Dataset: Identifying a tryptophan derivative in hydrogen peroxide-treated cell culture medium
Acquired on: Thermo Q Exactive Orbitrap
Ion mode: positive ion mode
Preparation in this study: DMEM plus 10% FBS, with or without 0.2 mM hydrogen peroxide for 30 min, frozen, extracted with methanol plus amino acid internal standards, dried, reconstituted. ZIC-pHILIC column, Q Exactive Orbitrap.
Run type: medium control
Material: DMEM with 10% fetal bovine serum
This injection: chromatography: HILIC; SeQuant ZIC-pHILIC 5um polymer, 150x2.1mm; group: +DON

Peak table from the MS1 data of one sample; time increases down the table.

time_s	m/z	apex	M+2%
459	192.9437	7.6e4	-
459	209.0514	5.7e4	-
459	135.0387	5.5e4	-
459	150.0658	3.8e4	-
459	213.1589	3.0e4	-
460	194.0838	9.5e4	-
460	407.1987	6.4e4	-
460	127.0613	5.2e4	-
460	184.0023	5.0e4	-
460	123.9406	3.6e4	-
460	144.0652	3.5e4	-
460	138.0426	3.4e4	-
460	104.1073	3.1e4	-
461	86.0822	3.8e5	-
461	194.1031	2.6e5	-
461	312.1098	1.7e5	-
461	400.1813	1.1e5	-
461	145.1332	9.7e4	-
461	404.0309	3.7e4	-
461	175.0709	3.3e4	-
462	132.0186	1.9e5	-
462	200.0480	1.4e5	-
462	139.0290	1.2e5	-
462	225.0287	7.6e4	-
462	86.0533	7.0e4	-
462	92.0623	5.7e4	-
462	209.1528	5.1e4	-
462	258.0925	4.1e4	-
462	353.4325	3.9e4	-
462	196.1096	3.6e4	-
464	92.0943	2.8e5	-
464	319.0534	9.6e4	-
464	80.0500	9.6e4	-
464	125.0823	9.1e4	-
464	265.0631	9.0e4	-
464	115.0755	6.6e4	-
464	215.0935	6.1e4	-
464	148.9930	4.9e4	-
464	355.1775	4.4e4	-
464	430.2937	4.2e4	-
464	85.0758	4.1e4	-
464	463.1589	4.0e4	-
464	333.2084	3.4e4	-
464	308.0462	3.3e4	-
464	226.1978	3.0e4	-
465	118.1094	4.0e5	-
465	212.1498	1.9e5	-
465	112.0508	1.7e5	-
465	140.1249	1.3e5	-
465	301.1498	9.5e4	-
465	423.2762	6.3e4	-
465	189.0863	5.4e4	-
465	274.0698	4.1e4	-
465	132.5238	3.8e4	-
465	131.6818	3.7e4	-
465	186.1846	3.6e4	-
465	353.4361	3.0e4	-
466	87.0940	3.6e5	-
466	74.0873	2.2e5	-
466	210.0785	1.7e5	-
466	173.1279	1.5e5	-
466	137.1123	1.3e5	-
466	217.0957	1.2e5	-
466	155.1538	1.1e5	-
466	91.1137	1.1e5	-
466	270.2127	8.5e4	-
466	366.1857	6.3e4	-
466	236.1235	5.7e4	-
466	161.1005	5.7e4	-
466	373.2027	5.0e4	-
466	97.0652	4.3e4	-
466	285.1774	4.1e4	-
466	133.8435	4.0e4	-
466	167.1062	3.6e4	-
466	313.1748	3.5e4	-
468	204.0552	1.6e5	-
468	180.1450	1.2e5	-
468	154.0832	9.1e4	-
468	184.0631	7.8e4	-
468	268.1412	6.4e4	-
468	263.1955	5.9e4	-
468	90.1040	5.2e4	-
468	292.1946	5.0e4	-
468	416.2590	4.1e4	-
468	904.7930	3.9e4	-
468	461.6249	3.5e4	-
468	235.0917	3.0e4	-
469	104.0531	1.3e5	-
469	153.0705	6.9e4	-
469	205.0813	6.0e4	-
469	251.1229	5.3e4	-
469	115.0756	4.9e4	-
469	187.0708	4.5e4	-
469	196.1099	4.4e4	-
469	408.2215	4.0e4	-
469	207.1582	3.6e4	-
469	349.1859	3.6e4	-
469	273.0473	3.4e4	-
470	212.0392	1.8e5	-
470	212.1516	1.3e5	-
